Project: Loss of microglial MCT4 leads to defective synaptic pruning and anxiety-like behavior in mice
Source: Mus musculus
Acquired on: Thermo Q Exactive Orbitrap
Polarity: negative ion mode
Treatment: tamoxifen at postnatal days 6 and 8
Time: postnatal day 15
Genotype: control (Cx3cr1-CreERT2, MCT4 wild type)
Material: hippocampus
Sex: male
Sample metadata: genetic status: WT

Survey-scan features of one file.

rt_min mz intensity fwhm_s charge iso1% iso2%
0.53 232.939 4.0e4 2 - - -
0.53 302.099 3.8e4 2 - - -
0.53 247.057 3.7e4 2 - - -
0.53 604.069 3.5e4 2 - - -
0.53 236.023 2.9e4 2 - - -
0.53 184.985 2.8e4 2 - - -
0.53 402.994 2.5e4 2 - - -
0.53 99.044 2.5e4 3 - - -
0.53 210.028 2.2e4 2 - - -
0.53 588.074 2.2e4 2 - - -
0.53 309.039 1.9e4 2 - - -
0.53 368.040 1.2e4 2 - - -
0.53 337.035 9.0e3 3 - - -
0.54 176.526 8.2e4 3 - - -
0.54 268.916 6.4e4 2 - - -
0.54 306.960 6.0e4 2 - - -
0.54 563.113 4.7e4 1 - - -
0.54 317.098 4.3e4 3 - - -
0.54 306.066 3.6e4 3 - - -
0.54 358.947 3.6e4 2 - - -
0.54 131.034 3.3e4 3 - - -
0.54 137.039 2.8e4 1 - - -
0.54 464.080 2.2e4 1 - - -
0.54 134.046 2.0e4 2 - - -
0.54 236.976 1.0e4 3 - - -
0.55 489.041 9.7e4 1 - - -
0.55 498.076 9.1e4 1 - - -
0.55 319.043 9.0e4 2 - - -
0.55 583.057 6.2e4 1 - - -
0.55 328.936 5.2e4 1 - - -
0.55 429.020 4.5e4 2 - - -
0.55 210.910 3.4e4 2 - - -
0.55 278.528 2.9e4 2 - - -
0.55 307.958 2.9e4 2 - - -
0.55 246.939 2.4e4 1 - - -
0.55 352.045 2.1e4 3 - - -
0.55 338.988 1.7e4 2 - - -
0.55 533.102 1.4e4 2 - - -
0.55 199.000 6.8e4 3 - - -
0.55 243.027 5.7e4 3 - - -
0.55 103.002 5.4e4 3 - - -
0.55 369.021 4.2e4 2 - - -
0.55 382.550 4.1e4 1 - - -
0.55 459.031 4.1e4 2 - - -
0.55 386.033 2.7e4 2 - - -
0.55 417.020 2.6e4 1 - - -
0.55 399.009 2.6e4 1 - - -
0.56 71.012 9.9e4 1 - - -
0.56 454.976 8.7e4 1 - - -
0.56 266.967 8.5e4 2 - - -
0.56 577.058 7.5e4 1 - - -
0.56 138.979 7.0e4 3 - - -
0.56 671.074 6.2e4 2 - - -
0.56 208.961 6.0e4 2 - - -
0.56 387.009 5.4e4 2 - - -
0.56 402.037 4.7e4 1 - - -
0.56 197.894 3.7e4 2 - - -
0.56 281.969 2.6e4 5 - - -
0.56 622.079 2.1e4 1 - - -
0.56 710.097 9.9e4 2 - - -
0.56 288.083 9.5e4 3 - - -
0.56 793.063 7.0e4 1 - - -
0.56 363.981 5.4e4 2 - - -
0.56 111.007 5.4e4 4 - - -
0.56 154.974 4.6e4 3 - - -
0.56 466.998 4.6e4 1 - - -
0.56 392.060 4.1e4 2 - - -
0.56 376.065 2.7e4 2 - - -
0.56 280.022 2.6e4 2 - - -
0.57 189.051 7.4e4 2 - - -
0.57 315.081 6.9e4 2 - - -
0.57 248.968 6.5e4 2 - - -
0.57 233.077 6.2e4 2 - - -
0.57 253.049 5.3e4 2 - - -
0.57 331.071 4.5e4 2 - - -
0.57 260.088 4.1e4 3 - - -
0.57 219.061 2.9e4 2 - - -
0.57 547.121 2.3e4 2 - - -
0.57 427.088 9.7e4 2 - - -
0.57 335.965 9.7e4 1 - - -
0.57 320.054 9.4e4 4 - - -
0.57 209.029 8.7e4 2 - - -
0.57 224.924 8.7e4 2 - - -
0.57 530.105 8.6e4 1 - - -
0.57 105.018 8.4e4 2 - - -
0.57 344.075 8.4e4 1 - - -
0.57 275.125 8.4e4 2 - - -
0.57 241.011 8.3e4 2 - - -
0.57 301.065 8.0e4 2 - - -
0.57 279.083 7.9e4 2 - - -
0.57 274.104 7.6e4 2 - - -
0.57 293.099 7.6e4 1 - - -
0.57 413.072 7.2e4 1 - - -
0.57 258.038 7.1e4 2 - - -
0.57 238.939 6.6e4 2 - - -
0.57 126.986 6.2e4 1 - - -
0.57 226.995 6.1e4 3 - - -
0.57 138.889 6.0e4 2 - - -
0.57 257.006 5.9e4 4 - - -
0.57 245.971 5.6e4 2 - - -
0.57 378.012 5.6e4 2 - - -
0.57 263.070 5.5e4 2 - - -
0.57 203.067 5.2e4 2 - - -
0.57 560.139 4.8e4 2 - - -
0.57 242.990 4.5e4 1 - - -
0.57 331.045 4.4e4 2 - - -
0.57 429.058 4.3e4 2 - - -
0.57 129.031 3.9e4 2 - - -
0.57 171.040 3.7e4 2 - - -
0.57 95.951 3.7e4 2 - - -
0.57 189.988 3.7e4 2 - - -
0.57 290.099 3.4e4 2 - - -
0.57 99.007 3.0e4 1 - - -
0.57 150.888 2.8e4 2 - - -
0.57 270.073 2.6e4 4 - - -
0.57 225.922 2.2e4 3 - - -
0.58 470.130 9.7e4 1 - - -
0.58 241.059 9.3e4 3 - - -
0.58 290.088 9.2e4 2 - - -
0.58 152.001 9.2e4 2 - - -
0.58 315.096 7.9e4 2 - - -
0.58 142.997 7.8e4 1 - - -
0.58 112.953 7.5e4 2 - - -
0.58 72.991 6.6e4 2 - - -
0.58 287.052 6.5e4 2 - - -
0.58 219.969 6.4e4 3 - - -
0.58 273.049 6.3e4 2 - - -
0.58 223.926 6.3e4 2 - - -
0.58 456.115 6.0e4 1 - - -
0.58 309.047 5.7e4 3 - - -
0.58 295.031 5.4e4 2 - - -
0.58 165.836 5.3e4 1 - - -
0.58 337.078 5.3e4 2 - - -
0.58 400.041 5.3e4 2 - - -
0.58 163.839 5.0e4 2 - - -
0.58 187.000 4.8e4 3 - - -
0.58 206.001 4.5e4 2 - - -
0.58 183.970 4.5e4 2 - - -
0.58 300.039 4.3e4 3 - - -
0.58 179.055 4.2e4 1 - - -
0.58 231.098 3.9e4 2 - - -
0.58 165.018 3.9e4 2 - - -
0.58 464.047 3.5e4 1 - - -
0.58 294.028 3.4e4 2 - - -
0.58 156.924 3.3e4 2 - - -
0.58 363.034 2.9e4 4 - - -
0.58 449.117 2.8e4 1 - - -
0.58 628.081 2.7e4 2 - - -
0.58 282.084 2.5e4 3 - - -
0.58 163.024 2.4e4 3 - - -
0.58 470.081 2.2e4 3 - - -
0.58 205.953 2.1e4 3 - - -
0.58 217.082 1.9e4 2 - - -
0.58 479.093 9.0e4 2 - - -
0.58 182.058 8.9e4 4 - - -
0.58 694.101 8.2e4 2 - - -
0.58 421.054 7.4e4 2 - - -
0.58 142.015 7.4e4 2 - - -
0.58 613.160 6.6e4 1 - - -
0.58 197.969 6.6e4 3 - - -
0.58 189.039 6.3e4 1 - - -
0.58 134.045 6.1e4 1 - - -
0.58 587.119 5.3e4 2 - - -
0.58 116.034 5.2e4 3 - - -
0.58 177.984 4.9e4 1 - - -
0.58 92.926 4.3e4 2 - - -
0.58 352.081 3.6e4 2 - - -
0.58 159.964 2.9e4 2 - - -
0.58 455.084 1.7e4 4 - - -
0.59 328.058 7.9e4 3 - - -
0.59 529.121 7.5e4 1 - - -
0.59 542.008 6.1e4 1 - - -
0.59 122.984 6.1e4 3 - - -
0.59 199.037 5.8e4 3 - - -
0.59 133.990 5.2e4 2 - - -
0.59 239.937 4.3e4 3 - - -
0.59 426.035 4.1e4 3 - - -
0.59 126.903 3.4e4 2 - - -
0.60 586.095 6.3e4 1 - - -
0.60 288.120 2.7e4 2 - - -
0.60 249.042 1.9e4 2 - - -
0.60 100.998 6.8e4 3 - - -
0.61 218.077 1.3e4 2 - - -
0.61 154.927 5.0e4 4 - - -
0.61 249.966 3.6e4 2 - - -
0.61 178.942 2.6e4 2 - - -
0.61 347.103 2.6e4 2 - - -
0.61 217.988 2.4e4 2 - - -
0.61 233.955 2.4e4 2 - - -
0.61 163.060 2.2e4 2 - - -
0.61 178.017 2.2e4 2 - - -
0.61 191.066 1.9e4 2 - - -
0.61 207.998 1.8e4 2 - - -
0.61 208.982 1.3e4 2 - - -
0.61 143.045 1.1e4 2 - - -
0.62 127.000 8.6e4 2 - - -
0.62 247.971 8.1e4 2 - - -
0.62 152.926 5.2e4 2 - - -
0.62 154.011 4.7e4 2 - - -
0.62 244.059 4.5e4 2 - - -
0.62 99.005 4.5e4 2 - - -
0.62 202.002 4.4e4 2 - - -
0.62 118.965 4.1e4 2 - - -
0.62 229.998 3.9e4 2 - - -
0.62 236.971 3.2e4 2 - - -
0.62 369.021 3.1e4 2 - - -
0.62 146.960 3.1e4 2 - - -
0.62 164.956 2.3e4 2 - - -
0.62 172.957 2.2e4 2 - - -
0.62 118.950 2.1e4 2 - - -
0.62 193.962 2.0e4 2 - - -
0.62 150.947 1.8e4 2 - - -
0.62 127.075 1.6e4 2 - - -
0.62 232.997 1.2e4 2 - - -
0.62 368.037 1.2e4 2 - - -
0.63 90.970 9.0e4 2 - - -
0.63 286.981 8.4e4 2 - - -
0.63 201.025 3.1e4 2 - - -
0.63 177.967 3.1e4 3 - - -
0.63 140.045 1.1e4 2 - - -
0.63 221.029 9.1e4 2 - - -
0.63 277.033 8.9e4 1 - - -
0.63 266.088 8.2e4 1 - - -
0.63 92.024 7.3e4 15 - - -
0.63 320.075 7.1e4 1 - - -
0.63 334.125 3.0e4 2 - - -
0.63 302.064 2.9e4 1 - - -
0.64 284.098 9.9e4 1 - - -
0.64 722.042 9.0e4 1 - - -
0.64 515.055 8.7e4 1 - - -
0.64 432.087 8.6e4 1 - - -
0.64 536.998 6.3e4 1 - - -
0.64 155.045 5.8e4 2 - - -
0.64 640.070 5.6e4 1 - - -
0.64 589.092 4.8e4 1 - - -
0.64 346.074 4.8e4 2 - - -
0.64 177.039 4.6e4 2 - - -
0.64 159.029 3.8e4 2 - - -
0.64 307.115 3.7e4 2 - - -
0.64 396.018 3.5e4 2 - - -
0.64 280.103 3.2e4 2 - - -
0.65 250.020 9.0e4 2 - - -
0.65 113.034 8.9e4 5 - - -
0.65 346.998 6.9e4 2 - - -
0.65 112.984 6.5e4 3 - - -
0.65 128.006 6.3e4 2 - - -
0.65 254.088 6.1e4 1 - - -
0.65 430.954 4.2e4 2 - - -
0.65 429.956 4.1e4 2 - - -
0.65 281.996 3.8e4 2 - - -
0.65 83.233 3.4e4 1 - - -
0.65 459.140 2.6e4 1 - - -
0.65 101.070 2.4e4 2 - - -
0.65 108.011 9.4e4 1 - - -
0.65 81.951 7.7e4 2 - - -
0.65 292.058 6.7e4 2 - - -
0.65 299.102 6.2e4 1 - - -
0.65 268.103 5.9e4 1 - - -
0.65 506.124 5.5e4 1 - - -
0.65 247.082 5.4e4 1 - - -
0.65 302.101 4.9e4 2 - - -
0.65 80.963 4.6e4 2 - - -
0.65 93.971 3.9e4 2 - - -
0.65 243.038 3.6e4 2 - - -
0.66 185.081 8.6e4 1 - - -
0.66 410.127 7.1e4 1 - - -
0.66 220.118 6.9e4 1 - - -
0.66 146.081 6.9e4 1 - - -
0.66 628.175 5.4e4 1 - - -
0.66 306.086 2.9e4 1 - - -
0.66 191.994 2.7e4 2 - - -
0.66 84.044 2.5e4 1 - - -
0.66 169.061 1.9e4 5 - - -
0.66 73.015 1.4e4 5 - - -
0.66 892.259 8.5e4 1 - - -
0.66 466.123 8.1e4 2 - - -
0.66 513.155 7.3e4 1 - - -
0.66 113.023 5.7e4 3 - - -
0.66 291.167 4.8e4 2 - - -
0.66 116.045 3.3e4 1 - - -
0.66 469.100 2.5e4 1 - - -
0.66 609.137 2.3e4 2 - - -
0.67 642.230 9.6e4 1 - - -
0.67 151.060 9.4e4 2 - - -
0.67 201.112 8.9e4 1 - - -
0.67 654.340 8.8e4 1 - - -
0.67 276.131 8.6e4 2 - - -
0.67 523.270 7.8e4 1 - - -
0.67 166.028 7.6e4 2 - - -
0.67 228.038 7.1e4 2 - - -
0.67 407.200 6.7e4 1 - - -
0.67 89.036 5.9e4 1 - - -
0.67 149.045 5.5e4 3 - - -
0.67 341.109 5.1e4 2 - - -
0.67 387.165 4.3e4 2 - - -
0.67 298.113 4.2e4 3 - - -
0.67 271.080 3.6e4 3 - - -
0.67 131.034 3.4e4 2 - - -
0.67 472.178 3.3e4 1 - - -
0.67 97.027 2.5e4 1 - - -
0.67 370.146 2.5e4 1 - - -
0.67 527.165 2.2e4 1 - - -
0.67 313.128 2.1e4 2 - - -
0.67 424.093 5.0e4 2 - - -
0.67 484.123 4.8e4 2 - - -
0.67 418.038 4.8e4 2 - - -
0.67 288.051 3.6e4 2 - - -
0.67 144.076 3.4e4 1 - - -
0.67 359.109 3.0e4 2 - - -
0.67 171.076 2.6e4 1 - - -
0.67 401.129 2.5e4 2 - - -
0.67 96.008 2.5e4 6 - - -
0.67 430.147 2.5e4 1 - - -
0.67 345.084 2.0e4 1 - - -
0.67 247.000 1.8e4 1 - - -
0.67 402.149 1.6e4 1 - - -
0.68 100.998 5.5e4 2 - - -
0.68 212.064 3.9e4 3 - - -
0.68 198.049 3.9e4 3 - - -
0.68 209.066 3.7e4 3 - - -
0.68 274.036 3.5e4 2 - - -
0.68 228.030 3.2e4 4 - - -
0.68 293.024 3.2e4 3 - - -
0.68 214.014 2.4e4 4 - - -
0.68 299.078 2.0e4 2 - - -
0.68 254.034 1.9e4 5 - - -
0.69 209.029 9.6e4 5 - - -
0.69 165.039 6.5e4 4 - - -
0.69 348.060 3.2e4 1 - - -
0.69 217.107 2.3e4 2 - - -
0.69 336.105 2.2e4 2 - - -
0.69 202.108 1.5e4 2 - - -
0.70 417.078 9.7e4 1 - - -
0.70 136.027 9.6e4 2 - - -
0.70 101.059 9.6e4 3 - - -
0.70 115.002 9.2e4 2 - - -
0.70 290.945 8.9e4 4 - - -
0.70 365.050 8.9e4 2 - - -
0.70 251.041 8.8e4 2 - - -
0.70 289.067 8.5e4 2 - - -
0.70 374.131 8.4e4 1 - - -
0.70 337.089 8.4e4 1 - - -
0.70 314.028 8.2e4 2 - - -
0.70 144.963 7.8e4 1 - - -
0.70 177.039 7.6e4 2 - - -
0.70 268.070 7.0e4 1 - - -
0.70 332.039 6.5e4 2 - - -
0.70 175.024 6.4e4 2 - - -
0.70 334.045 5.7e4 2 - - -
0.70 288.083 5.2e4 2 - - -
0.70 223.045 5.1e4 2 - - -
0.70 298.023 4.7e4 2 - - -
0.70 245.077 4.2e4 1 - - -
0.70 341.039 4.1e4 2 - - -
0.70 414.070 3.9e4 1 - - -
0.70 272.934 3.7e4 2 - - -
0.70 420.124 3.6e4 1 - - -
0.70 68.997 3.6e4 2 - - -
0.70 186.113 3.5e4 1 - - -
0.70 163.024 3.4e4 2 - - -
0.70 303.050 3.4e4 2 - - -
0.70 326.060 3.4e4 2 - - -
0.70 408.092 3.2e4 2 - - -
0.70 279.039 3.2e4 2 - - -
0.70 150.038 3.1e4 2 - - -
0.70 311.136 2.9e4 1 - - -
0.70 320.005 2.8e4 2 - - -
0.70 165.018 2.6e4 2 - - -
0.70 210.982 2.5e4 2 - - -
0.70 168.077 2.4e4 3 - - -
0.70 308.955 2.4e4 3 - - -
0.70 153.029 2.2e4 2 - - -
0.70 255.012 2.2e4 5 - - -
0.70 142.013 2.0e4 2 - - -
0.70 303.012 2.0e4 2 - - -
0.70 67.017 1.8e4 2 - - -
0.70 158.938 1.5e4 5 - - -
0.70 405.048 1.3e4 2 - - -
0.70 253.092 1.3e4 3 - - -
0.70 222.124 9.8e3 7 - - -
0.70 241.012 8.7e4 2 - - -
0.70 254.015 8.4e4 4 - - -
0.70 208.985 8.2e4 3 - - -
0.70 157.012 5.5e4 5 - - -
0.70 130.943 4.4e4 3 - - -
0.70 171.101 3.4e4 3 - - -
0.70 289.055 3.1e4 3 - - -
0.70 100.039 2.3e4 6 - - -
0.70 100.932 2.2e4 3 - - -
0.70 161.893 1.9e4 5 - - -
0.70 308.098 1.7e4 2 - - -
0.70 160.060 1.5e4 2 - - -
0.70 119.975 1.4e4 5 - - -
0.70 185.154 1.3e4 6 - - -
0.70 369.007 1.3e4 2 - - -
0.70 181.965 1.3e4 3 - - -
0.70 156.000 1.1e4 7 - - -
0.70 122.023 1.1e4 3 - - -
0.70 260.026 8.9e3 4 - - -
0.71 299.098 1.6e4 4 - - -
